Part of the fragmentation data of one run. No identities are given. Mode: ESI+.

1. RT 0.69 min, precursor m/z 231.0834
BEGIN PEAKS
66.942|1
86.947|1
100.111|1
109.023|1
126.895|2
161.095|2
171.117|2
175.897|1
189.091|1
203.105|2
206.912|1
207.914|6
213.127|2
214.143|2
217.099|1
225.118|1
231.083|100
END PEAKS

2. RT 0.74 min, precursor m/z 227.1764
BEGIN PEAKS
100.112|65
209.164|44
227.175|100
END PEAKS

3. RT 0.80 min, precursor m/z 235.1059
BEGIN PEAKS
111.053|19
113.963|3
131.974|5
151.039|47
217.123|2
235.106|100
END PEAKS

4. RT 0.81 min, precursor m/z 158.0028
BEGIN PEAKS
97.007|17
106.992|19
125.002|100
148.018|7
158.002|9
END PEAKS

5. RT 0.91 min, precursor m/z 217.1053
BEGIN PEAKS
100.112|1
116.153|1
117.138|1
122.851|1
137.879|1
147.080|1
157.101|1
159.117|2
161.059|1
161.096|1
171.081|1
171.117|1
175.075|2
175.111|1
182.080|1
189.091|1
199.076|2
199.111|1
199.146|2
199.970|1
200.092|1
203.214|1
217.104|100
END PEAKS

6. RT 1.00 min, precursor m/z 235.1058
BEGIN PEAKS
111.053|17
151.039|51
163.027|3
181.038|4
189.042|2
207.054|20
225.063|3
235.106|100
END PEAKS

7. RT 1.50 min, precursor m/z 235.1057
BEGIN PEAKS
111.053|18
151.039|52
235.106|100
END PEAKS

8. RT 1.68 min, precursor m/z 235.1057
BEGIN PEAKS
111.053|20
151.039|47
207.031|2
217.159|2
235.106|100
END PEAKS

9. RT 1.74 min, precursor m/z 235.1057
BEGIN PEAKS
111.053|16
151.039|47
235.106|100
END PEAKS

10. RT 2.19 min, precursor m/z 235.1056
BEGIN PEAKS
111.053|15
151.039|46
235.106|100
END PEAKS

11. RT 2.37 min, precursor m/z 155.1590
BEGIN PEAKS
91.054|17
92.060|29
113.963|4
121.098|74
131.974|6
155.159|100
END PEAKS

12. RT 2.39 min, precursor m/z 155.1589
BEGIN PEAKS
91.054|17
92.060|27
113.963|3
121.098|75
131.974|5
155.159|100
END PEAKS

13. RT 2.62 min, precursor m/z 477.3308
BEGIN PEAKS
249.157|78
250.160|100
251.162|65
END PEAKS

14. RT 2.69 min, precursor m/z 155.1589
BEGIN PEAKS
91.054|17
92.060|30
121.098|79
155.159|100
END PEAKS

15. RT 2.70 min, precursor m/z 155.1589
BEGIN PEAKS
91.054|17
92.060|30
121.098|77
155.159|100
END PEAKS

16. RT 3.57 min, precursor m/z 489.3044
BEGIN PEAKS
489.304|100
END PEAKS

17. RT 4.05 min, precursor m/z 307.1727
BEGIN PEAKS
185.136|100
186.139|8
307.173|76
END PEAKS

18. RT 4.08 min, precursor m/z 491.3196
BEGIN PEAKS
445.278|1
491.320|100
END PEAKS

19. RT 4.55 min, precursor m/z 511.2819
BEGIN PEAKS
473.309|81
475.315|12
511.283|100
END PEAKS

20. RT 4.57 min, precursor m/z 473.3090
BEGIN PEAKS
473.309|100
END PEAKS

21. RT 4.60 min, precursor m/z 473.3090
BEGIN PEAKS
473.309|100
END PEAKS

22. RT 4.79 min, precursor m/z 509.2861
BEGIN PEAKS
473.309|18
474.312|4
509.285|100
END PEAKS

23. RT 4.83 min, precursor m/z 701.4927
BEGIN PEAKS
701.493|100
701.598|3
701.645|3
END PEAKS

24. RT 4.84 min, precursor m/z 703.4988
BEGIN PEAKS
702.495|100
702.648|3
703.497|89
703.651|2
END PEAKS

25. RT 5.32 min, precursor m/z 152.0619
BEGIN PEAKS
103.054|1
127.054|1
145.065|2
146.068|1
150.047|1
152.062|100
END PEAKS

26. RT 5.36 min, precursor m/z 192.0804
BEGIN PEAKS
169.065|33
187.043|2
192.080|100
END PEAKS

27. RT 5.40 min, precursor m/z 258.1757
BEGIN PEAKS
60.050|10
60.970|9
67.942|8
151.139|9
167.083|46
168.089|84
169.092|100
186.220|11
203.055|18
214.040|15
224.260|9
226.989|10
238.042|11
END PEAKS

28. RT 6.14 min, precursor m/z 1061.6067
BEGIN PEAKS
50.932|5
56.081|5
73.916|6
106.048|7
106.055|6
142.172|7
181.091|6
198.996|6
218.005|6
225.902|7
316.212|6
475.250|7
493.263|16
533.292|26
551.303|37
609.339|22
756.592|7
1009.962|7
1061.606|100
END PEAKS

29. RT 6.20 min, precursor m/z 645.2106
BEGIN PEAKS
210.148|23
255.171|6
337.213|8
354.239|6
358.208|13
376.219|10
377.207|10
382.234|5
404.214|73
471.293|45
487.287|8
489.303|20
490.288|22
517.299|100
586.167|7
599.201|5
645.208|20
END PEAKS

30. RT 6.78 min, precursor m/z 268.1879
BEGIN PEAKS
54.068|1
66.026|1
90.062|1
95.085|2
100.901|2
134.102|1
143.838|1
150.062|2
167.141|1
191.061|1
236.161|2
245.046|1
250.122|2
250.179|3
251.199|3
268.186|100
END PEAKS

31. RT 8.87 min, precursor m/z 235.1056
BEGIN PEAKS
111.053|23
151.039|56
152.042|3
235.106|100
END PEAKS

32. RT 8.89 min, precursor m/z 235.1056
BEGIN PEAKS
111.053|18
151.039|46
235.106|100
END PEAKS

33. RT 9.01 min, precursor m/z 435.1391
BEGIN PEAKS
112.112|12
243.047|5
257.063|5
389.107|14
394.111|11
407.118|50
412.123|100
430.134|76
435.140|22
END PEAKS

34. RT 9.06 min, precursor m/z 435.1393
BEGIN PEAKS
98.984|6
229.031|4
369.081|5
389.107|22
394.110|12
407.118|80
412.123|100
430.134|79
435.141|21
END PEAKS

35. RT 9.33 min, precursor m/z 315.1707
BEGIN PEAKS
114.961|3
153.102|3
154.108|36
170.086|71
171.089|4
186.165|3
315.171|100
END PEAKS

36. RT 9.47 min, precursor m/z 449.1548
BEGIN PEAKS
383.097|4
403.123|18
408.126|12
421.134|78
426.139|100
444.150|79
449.155|18
END PEAKS

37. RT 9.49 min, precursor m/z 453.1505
BEGIN PEAKS
207.047|10
247.041|7
248.085|9
249.094|25
261.057|7
262.101|11
263.110|8
275.073|7
290.133|6
348.182|4
350.178|28
373.193|5
412.121|6
425.129|10
430.135|29
435.331|7
448.145|100
453.153|12
END PEAKS

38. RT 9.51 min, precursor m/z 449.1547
BEGIN PEAKS
243.046|5
271.078|4
383.095|7
403.122|22
408.127|12
421.133|95
426.138|100
444.149|85
449.155|19
END PEAKS

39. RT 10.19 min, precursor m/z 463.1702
BEGIN PEAKS
397.112|10
417.138|19
422.142|10
435.149|100
440.154|64
458.165|55
463.172|16
END PEAKS

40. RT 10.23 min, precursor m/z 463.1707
BEGIN PEAKS
397.111|12
417.138|23
422.141|7
435.148|100
440.154|59
458.165|54
463.172|11
END PEAKS

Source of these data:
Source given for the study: environmental samples
Mass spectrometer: LTQ Orbitrap Elite
Material: sea spray aerosol on filter
Study: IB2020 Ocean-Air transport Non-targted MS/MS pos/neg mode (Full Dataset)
